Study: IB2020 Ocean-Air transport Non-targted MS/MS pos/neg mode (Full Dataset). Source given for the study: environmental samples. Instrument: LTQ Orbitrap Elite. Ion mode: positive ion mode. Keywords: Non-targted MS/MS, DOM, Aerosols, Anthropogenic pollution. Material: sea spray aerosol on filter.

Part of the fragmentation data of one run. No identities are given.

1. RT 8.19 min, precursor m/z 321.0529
s (> 40 %): [321.053]
m (10–40 %): [189.005,187.009,100.075]
w (≤ 10 %): [255.113,190.012,188.015,155.037,257.108,154.029,157.033,250.016,256.116,72.044]

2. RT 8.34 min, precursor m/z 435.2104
s (> 40 %): [435.213,335.122]
m (10–40 %): [155.067,146.981,235.033,430.118]
w (≤ 10 %): [265.080,332.152,217.022,412.107,321.140,221.055,375.214,203.045]

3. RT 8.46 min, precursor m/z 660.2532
s (> 40 %): [227.127,416.123]
m (10–40 %): [472.149,264.039,320.065]
w (≤ 10 %): [282.050,490.161,302.055,228.130,415.126,213.111,287.054,319.065,471.147]

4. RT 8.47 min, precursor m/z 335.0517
s (> 40 %): [171.032,187.009]
m (10–40 %): [155.037,255.113,218.981,100.075]
w (≤ 10 %): [287.085,154.029,116.052]

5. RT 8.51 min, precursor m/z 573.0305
s (> 40 %): [169.025,124.999]
m (10–40 %): [267.002,343.010,245.033]
w (≤ 10 %): [201.007,247.030,345.007,143.010,98.984]

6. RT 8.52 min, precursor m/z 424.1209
s (> 40 %): [401.105,419.116,396.099,196.169]
m (10–40 %): [197.172,213.195,424.122,214.199,378.089]
w (≤ 10 %): [383.092,211.187,219.059,210.184,261.104]

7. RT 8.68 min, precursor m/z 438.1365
s (> 40 %): [433.132,415.121]
m (10–40 %): [410.115,438.139,397.109]
w (≤ 10 %): [392.106,284.220,210.184,341.061,211.187,275.120,335.170,233.073]

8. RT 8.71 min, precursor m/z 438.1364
s (> 40 %): [231.083,415.121,433.132,434.131,410.115,416.122,229.067]
m (10–40 %): [411.117,421.255,438.138,336.161,397.109]
w (≤ 10 %): [392.105,210.185]

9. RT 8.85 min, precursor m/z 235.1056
s (> 40 %): [235.106,151.039]
m (10–40 %): [111.053]

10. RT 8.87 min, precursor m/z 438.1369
s (> 40 %): [410.115,415.121,433.132]
m (10–40 %): [392.107,438.138,275.120]
w (≤ 10 %): [219.054,354.070,313.029,397.112,233.073]

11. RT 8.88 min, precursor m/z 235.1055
s (> 40 %): [235.106,151.039]
m (10–40 %): [111.053]

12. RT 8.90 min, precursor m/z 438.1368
s (> 40 %): [410.116,433.132,415.121]
m (10–40 %): [438.135,392.105,275.120]
w (≤ 10 %): [219.055,313.030,233.076,354.069,397.111]

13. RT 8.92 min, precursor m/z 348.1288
s (> 40 %): [331.263,330.246,330.208,330.145,194.154,112.957,55.064,305.032,320.263,128.077,326.216,79.048,194.808,130.137]

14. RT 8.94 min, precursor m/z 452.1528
s (> 40 %): [447.148,429.137,424.132]
m (10–40 %): [452.155,411.124]
w (≤ 10 %): [354.069,406.120,341.062,410.116,368.084,289.136,355.075,131.085,233.073]

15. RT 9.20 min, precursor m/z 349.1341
s (> 40 %): [287.189,331.226,331.262,95.085,109.101,121.101,123.116,313.215,135.117,305.199,303.231,145.100,147.116,81.070]

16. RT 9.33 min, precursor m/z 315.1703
s (> 40 %): [315.169,170.085]
m (10–40 %): [154.108]
w (≤ 10 %): [187.111,186.164,153.102,114.961,269.189]

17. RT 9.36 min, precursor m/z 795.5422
s (> 40 %): [795.542]

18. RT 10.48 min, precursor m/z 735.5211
s (> 40 %): [735.521]
w (≤ 10 %): [735.684]

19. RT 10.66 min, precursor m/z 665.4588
s (> 40 %): [497.271,496.268,553.333]
m (10–40 %): [552.330,495.264,440.207,441.208]
w (≤ 10 %): [609.400,439.203]

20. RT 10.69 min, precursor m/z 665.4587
s (> 40 %): [497.271,496.268,553.334]
m (10–40 %): [552.331,440.206,495.262,441.208]
w (≤ 10 %): [609.396,439.202]

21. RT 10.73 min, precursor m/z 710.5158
s (> 40 %): [553.333,497.271,496.268,552.331,609.396]
m (10–40 %): [495.265,608.394]
w (≤ 10 %): [551.327,665.453,311.295,440.208,441.208,147.081,135.117]

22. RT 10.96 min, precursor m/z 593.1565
s (> 40 %): [133.087,447.915,560.133,412.423,152.025,83.085,111.031,579.152,152.951,95.085,166.075,352.709,226.743,242.209]

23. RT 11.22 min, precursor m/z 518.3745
s (> 40 %): [361.192,417.254]
m (10–40 %): [473.316]
w (≤ 10 %): [518.367,305.128]

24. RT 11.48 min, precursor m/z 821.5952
s (> 40 %): [821.594]
w (≤ 10 %): [821.727]

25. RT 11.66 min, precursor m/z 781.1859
s (> 40 %): [781.185]
w (≤ 10 %): [75.002,338.747,458.252,315.179,126.932,115.149,221.213,325.251,66.937,239.868,57.006,620.496,256.888]

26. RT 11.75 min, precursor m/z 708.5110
s (> 40 %): [551.327,495.265]
m (10–40 %): [607.389]
w (≤ 10 %): [439.203,663.449,83.085]

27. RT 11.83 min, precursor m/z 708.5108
s (> 40 %): [551.328,495.266]
m (10–40 %): [607.389]
w (≤ 10 %): [439.202,663.445]

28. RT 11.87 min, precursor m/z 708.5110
s (> 40 %): [495.265,551.327]
m (10–40 %): [607.390]
w (≤ 10 %): [439.200,227.199,663.443]

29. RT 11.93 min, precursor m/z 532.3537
s (> 40 %): [375.171,431.233]
m (10–40 %): [487.293]
w (≤ 10 %): [319.107,250.176,393.170,130.093,157.164,139.962,203.206,468.114,148.107,251.117,92.977]

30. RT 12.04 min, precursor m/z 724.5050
s (> 40 %): [567.322,511.260,605.373,495.267,623.386]
m (10–40 %): [549.314,661.430,551.323,493.248]
w (≤ 10 %): [703.662,439.201,180.829,170.904,679.012]

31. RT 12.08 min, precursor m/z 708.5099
s (> 40 %): [551.326,495.264]
m (10–40 %): [607.390]
w (≤ 10 %): [439.202]

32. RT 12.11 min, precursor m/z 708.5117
s (> 40 %): [495.264,551.327]
m (10–40 %): [607.389]
w (≤ 10 %): [439.205,663.448]

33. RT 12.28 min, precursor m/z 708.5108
s (> 40 %): [495.264,551.326]
m (10–40 %): [607.390]
w (≤ 10 %): [439.201,227.199,430.382]

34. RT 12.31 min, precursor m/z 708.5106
s (> 40 %): [551.326,495.264]
m (10–40 %): [607.390]
w (≤ 10 %): [439.201,663.448,74.096]

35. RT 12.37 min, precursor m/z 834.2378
s (> 40 %): [299.061,239.094,355.069,167.055,357.067,359.027,301.058,300.063,356.070]
m (10–40 %): [361.025,285.009,225.042,91.057,240.095]

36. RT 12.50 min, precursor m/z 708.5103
s (> 40 %): [495.264,551.327]
m (10–40 %): [607.389]
w (≤ 10 %): [439.199,663.441]

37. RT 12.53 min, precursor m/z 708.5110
s (> 40 %): [495.264,551.326]
m (10–40 %): [607.388]
w (≤ 10 %): [663.449,439.204]

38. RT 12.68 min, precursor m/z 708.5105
s (> 40 %): [551.327,495.264]
m (10–40 %): [607.390]
w (≤ 10 %): [439.204,663.446]

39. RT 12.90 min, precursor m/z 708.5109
s (> 40 %): [551.326,495.264]
m (10–40 %): [607.389]
w (≤ 10 %): [439.203,663.444]

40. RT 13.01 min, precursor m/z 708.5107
s (> 40 %): [551.326,495.264]
m (10–40 %): [607.389]
w (≤ 10 %): [439.202,663.453]

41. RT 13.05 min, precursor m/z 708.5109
s (> 40 %): [551.326,495.264]
m (10–40 %): [607.389]
w (≤ 10 %): [439.202,663.446,227.201,117.101,689.688,523.997]

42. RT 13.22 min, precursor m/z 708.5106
s (> 40 %): [551.327,495.264]
m (10–40 %): [607.390]
w (≤ 10 %): [439.201,663.441,607.298,227.200]

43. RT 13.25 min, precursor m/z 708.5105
s (> 40 %): [551.327,495.265]
m (10–40 %): [607.390]
w (≤ 10 %): [439.204,663.449,499.281,248.066]

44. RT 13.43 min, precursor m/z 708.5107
s (> 40 %): [495.264,551.326]
m (10–40 %): [607.388]
w (≤ 10 %): [439.203,663.443]

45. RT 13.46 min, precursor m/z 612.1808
s (> 40 %): [357.067,355.069,239.094,91.057,356.069]
m (10–40 %): [299.061,301.058,167.055,241.091,375.077,285.009,420.992,300.061,240.095]

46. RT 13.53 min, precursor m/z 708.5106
s (> 40 %): [495.264,551.327]
m (10–40 %): [607.389]
w (≤ 10 %): [439.202]

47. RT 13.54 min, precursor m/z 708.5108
s (> 40 %): [551.327,495.265]
m (10–40 %): [607.391]
w (≤ 10 %): [439.200,347.272,196.941,617.821]

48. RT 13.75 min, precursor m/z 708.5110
s (> 40 %): [495.264,551.327]
m (10–40 %): [607.388]
w (≤ 10 %): [439.204]

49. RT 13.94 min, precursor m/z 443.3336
s (> 40 %): [443.334]
m (10–40 %): [90.976,385.177]
w (≤ 10 %): [158.964,114.868,186.215,238.911,83.945,62.005,210.102,127.111]

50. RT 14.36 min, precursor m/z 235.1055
s (> 40 %): [235.106,151.039]
m (10–40 %): [111.053]
w (≤ 10 %): [131.973,113.962,211.927]

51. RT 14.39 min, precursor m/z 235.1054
s (> 40 %): [235.106,151.038]
m (10–40 %): [111.053]
w (≤ 10 %): [131.974,217.156,113.963,226.893,217.120]

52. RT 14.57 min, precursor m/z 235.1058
s (> 40 %): [235.106,151.039]
m (10–40 %): [111.053]
w (≤ 10 %): [217.159,131.974,217.123,211.928]

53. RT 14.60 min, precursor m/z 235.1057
s (> 40 %): [235.106,151.039]
m (10–40 %): [111.053]
w (≤ 10 %): [217.122,217.159,131.973,179.106]

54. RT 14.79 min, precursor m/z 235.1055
s (> 40 %): [235.106,151.039]
m (10–40 %): [111.053]

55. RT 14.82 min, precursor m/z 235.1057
s (> 40 %): [235.106,151.039]
m (10–40 %): [111.053]
w (≤ 10 %): [217.159]

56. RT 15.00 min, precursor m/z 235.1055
s (> 40 %): [235.106,151.038]
m (10–40 %): [111.053]

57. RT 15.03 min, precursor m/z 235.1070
s (> 40 %): [235.106,151.038]
m (10–40 %): [111.053]
w (≤ 10 %): [217.121,179.106]

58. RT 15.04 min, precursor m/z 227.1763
s (> 40 %): [227.175,100.112,209.164]
w (≤ 10 %): [117.138,199.073]

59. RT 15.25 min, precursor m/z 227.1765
s (> 40 %): [227.175,100.112,209.164]

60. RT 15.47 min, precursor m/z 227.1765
s (> 40 %): [227.175,100.112,209.164]

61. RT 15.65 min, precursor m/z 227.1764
s (> 40 %): [227.175,100.112,209.164]
